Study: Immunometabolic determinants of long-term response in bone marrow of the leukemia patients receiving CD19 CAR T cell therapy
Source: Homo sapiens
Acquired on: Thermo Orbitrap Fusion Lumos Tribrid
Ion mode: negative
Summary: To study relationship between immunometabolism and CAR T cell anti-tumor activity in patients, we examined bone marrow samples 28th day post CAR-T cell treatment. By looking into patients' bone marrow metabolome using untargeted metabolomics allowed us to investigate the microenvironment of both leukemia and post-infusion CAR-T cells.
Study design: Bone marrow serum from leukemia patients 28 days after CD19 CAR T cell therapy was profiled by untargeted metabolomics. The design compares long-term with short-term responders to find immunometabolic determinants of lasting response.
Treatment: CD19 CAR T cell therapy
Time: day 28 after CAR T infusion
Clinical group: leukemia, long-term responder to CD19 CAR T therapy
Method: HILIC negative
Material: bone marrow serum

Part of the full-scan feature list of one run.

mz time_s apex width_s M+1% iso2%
116.9724 402 1.8e5 9 - -
463.1591 402 1.8e5 4 28 -
182.9886 402 7.9e4 27 - -
92.9280 403 4.5e5 8 - -
226.9963 403 1.2e5 12 - -
271.6257 403 1.1e5 7 - -
194.9886 403 7.3e4 15 - -
182.0319 403 9.6e4 12 - -
544.2593 403 7.2e4 6 36 -
194.9059 405 7.7e5 4 - -
357.1094 405 5.3e5 3 20 -
199.0585 405 3.0e5 10 - -
121.0295 405 2.5e5 77 - -
156.0527 405 2.4e5 10 - -
189.0405 405 2.0e5 4 - -
96.9762 405 2.0e5 19 - -
232.9247 405 1.9e5 4 - -
119.9469 405 1.7e5 8 - -
286.9119 405 1.5e5 3 - -
195.9058 405 1.1e5 4 - -
201.1245 405 1.0e5 4 - -
196.9018 405 9.9e4 3 - -
272.8832 405 9.9e4 3 - -
415.0682 405 8.0e4 3 - -
235.9536 405 7.6e4 3 - -
168.8362 405 7.4e4 4 - -
208.9346 405 6.0e5 4 - -
217.0030 405 4.9e5 12 7 -
146.9659 405 2.7e5 7 - -
210.9315 405 2.3e5 5 - -
171.9469 405 1.3e5 11 - -
170.8332 405 1.0e5 5 - -
288.0765 405 7.5e4 4 - -
250.9816 405 7.0e4 5 - -
328.1515 405 7.0e4 8 - -
212.0904 406 3.2e5 5 12 -
116.0099 406 2.1e5 13 - -
98.9719 406 1.4e5 10 - -
88.0404 406 1.4e5 4 - -
218.0934 406 8.7e4 13 - -
218.1033 406 1.9e5 3 - -
473.9695 407 9.7e4 4 - -
430.0055 407 4.8e5 4 16 41
372.0207 407 1.8e5 4 - -
451.9878 407 9.1e4 4 - -
498.0140 407 9.0e4 4 - -
316.0510 408 5.7e5 3 14 5
416.0108 408 5.6e5 4 16 9
319.0204 408 4.5e5 3 12 7
454.0502 408 4.3e5 3 18 9
195.0346 408 2.0e5 3 - -
163.0084 408 1.6e5 3 - -
476.0320 408 1.5e5 4 19 -
208.0060 408 1.2e5 3 - -
318.0126 408 1.2e5 3 - -
410.0601 408 1.1e5 3 - -
539.1393 408 1.1e5 3 27 -
282.9965 408 9.2e4 3 - -
296.9831 408 8.1e4 4 - -
285.0325 408 7.2e4 4 - -
286.0404 408 7.1e4 3 - -
195.0448 408 2.9e5 3 - -
94.9806 408 1.6e5 27 - -
72.9931 408 1.2e5 23 - -
344.1573 408 9.6e4 5 46 -
224.0565 408 9.2e4 7 - -
155.0018 409 3.1e5 22 - -
151.0401 409 1.4e5 3 - -
107.0502 409 9.7e4 3 - -
289.9924 409 9.2e4 22 - -
156.9446 409 8.2e4 26 - -
477.1382 409 1.5e6 2 24 4
279.1237 409 3.3e5 3 19 -
431.9848 409 2.0e5 3 - -
301.1058 409 2.0e5 2 - -
217.0483 409 1.2e5 4 - -
175.0249 409 1.1e5 3 - -
493.1122 410 1.4e6 2 22 -
172.9579 410 4.3e5 10 - -
269.0878 410 3.2e5 2 - -
87.0200 410 3.1e5 7 - -
317.0798 410 2.7e5 2 - -
196.9943 410 2.5e5 5 - -
112.9893 410 1.5e5 3 - -
271.6257 410 1.4e5 6 - -
154.9474 410 1.0e5 9 - -
293.0491 410 7.7e4 5 - -
202.9389 410 7.5e4 3 - -
119.0169 411 7.3e5 20 4 -
221.0307 411 5.4e5 2 - -
181.0718 411 4.2e5 2 - -
179.0381 411 3.2e5 20 - -
132.9463 411 2.0e5 3 - -
228.0643 411 1.1e5 4 - -
426.8776 411 7.1e4 10 - -
142.9752 413 8.5e5 5 4 8
187.0014 413 5.7e5 6 5 8
132.9464 413 2.2e5 3 - -
454.9194 413 2.0e5 4 10 -
171.0065 413 1.0e5 5 - -
157.2619 413 8.2e4 2 - -
646.8774 414 4.7e5 4 20 42
338.9295 414 1.4e5 5 - -
356.9415 414 1.3e5 5 - -
394.2519 414 1.0e5 5 - -
744.8548 414 9.3e4 4 - -
552.8970 414 9.1e4 4 - -
134.9436 414 7.7e4 13 - -
327.6520 414 3.8e5 4 39 -
436.9067 414 8.6e4 5 - -
336.9711 415 2.6e5 13 8 13
434.9483 415 2.0e5 11 - -
238.9940 415 1.6e5 19 - -
210.9626 416 2.7e5 8 - -
184.0979 417 3.4e5 3 10 -
283.0798 417 1.6e5 6 18 -
119.0170 417 5.5e5 22 - -
221.0307 417 5.1e5 3 - -
159.9653 417 1.1e5 7 - -
328.9007 417 9.4e4 11 - -
103.0402 418 7.7e5 2 - -
132.9464 418 1.9e5 9 - -
87.0200 418 6.6e5 5 2 -
160.0615 418 2.0e5 3 - -
441.1770 418 7.0e4 3 - -
246.0208 419 5.5e5 4 8 9
328.1073 419 3.2e5 4 12 -
248.9953 419 9.0e4 4 - -
150.0395 419 8.5e4 4 - -
221.9764 419 7.9e4 4 - -
230.0468 420 3.0e5 4 7 -
196.9943 420 2.7e5 10 - -
330.1229 420 8.8e4 5 15 -
233.0213 420 7.3e4 4 - -
483.1513 420 7.2e4 3 21 -
242.0437 420 1.4e5 5 - -
116.9285 421 1.2e6 6 - -
144.0666 421 7.3e5 5 7 -
226.0697 421 1.3e5 4 - -
174.9540 421 8.2e4 10 - -
202.0253 421 7.0e4 4 - -
172.9579 422 5.5e5 16 - -
236.9528 422 1.6e5 6 - -
154.9474 422 1.5e5 16 - -
232.9247 423 1.6e5 8 - -
155.0826 423 1.5e5 5 - -
146.9659 423 1.3e5 9 - -
208.9346 423 1.3e5 8 - -
210.9313 423 7.0e4 8 - -
103.0403 424 8.2e5 2 - -
194.9059 425 2.2e5 7 - -
98.9719 425 2.1e5 11 - -
129.0305 425 1.2e5 6 - -
158.9391 425 1.1e6 16 - -
96.9762 425 2.0e5 17 - -
117.9286 425 1.8e5 15 - -
112.9891 425 1.5e5 15 - -
257.0878 425 1.3e5 7 - -
159.9392 425 1.3e5 15 - -
234.9758 425 1.2e5 16 - -
174.9340 425 1.0e5 17 - -
99.9257 425 9.2e4 17 - -
86.0247 425 7.8e4 9 - -
295.0646 426 7.6e5 7 9 -
271.1034 426 4.4e5 10 10 -
160.0615 426 2.2e5 3 - -
114.9340 426 7.3e4 15 - -
143.9914 427 1.0e5 13 - -
244.0673 427 1.5e6 7 7 2
163.0612 427 2.1e5 9 - -
280.0556 427 7.7e4 2 - -
113.0243 428 1.1e6 3 - -
113.9889 428 1.4e5 20 - -
337.1422 428 7.1e4 3 - -
116.0353 429 9.7e5 4 4 -
298.1144 429 1.8e5 4 - -
198.0384 429 1.3e5 3 - -
296.0987 430 3.9e5 4 - -
74.0247 430 2.5e5 4 - -
241.0930 430 2.2e5 9 15 -
287.0635 430 1.1e5 4 - -
133.0506 430 1.1e5 10 - -
341.9661 430 9.2e4 9 - -
309.6686 430 7.7e4 3 - -
217.0031 430 7.0e5 19 7 -
155.0018 430 1.9e5 16 - -
337.0545 430 1.0e5 9 - -
299.0063 430 8.8e4 13 - -
335.6498 430 7.2e4 4 - -
682.6976 431 5.6e5 4 68 -
455.1564 431 3.6e5 3 30 -
199.0585 431 2.5e5 15 - -
254.9610 431 2.0e5 8 - -
328.1615 431 8.6e4 5 - -
126.0196 432 1.5e6 6 6 -
144.0302 432 1.4e6 6 5 -
75.0087 432 7.4e5 23 - -
116.0099 432 6.5e5 5 4 -
115.0036 432 4.9e5 8 - -
82.0298 432 2.9e5 6 - -
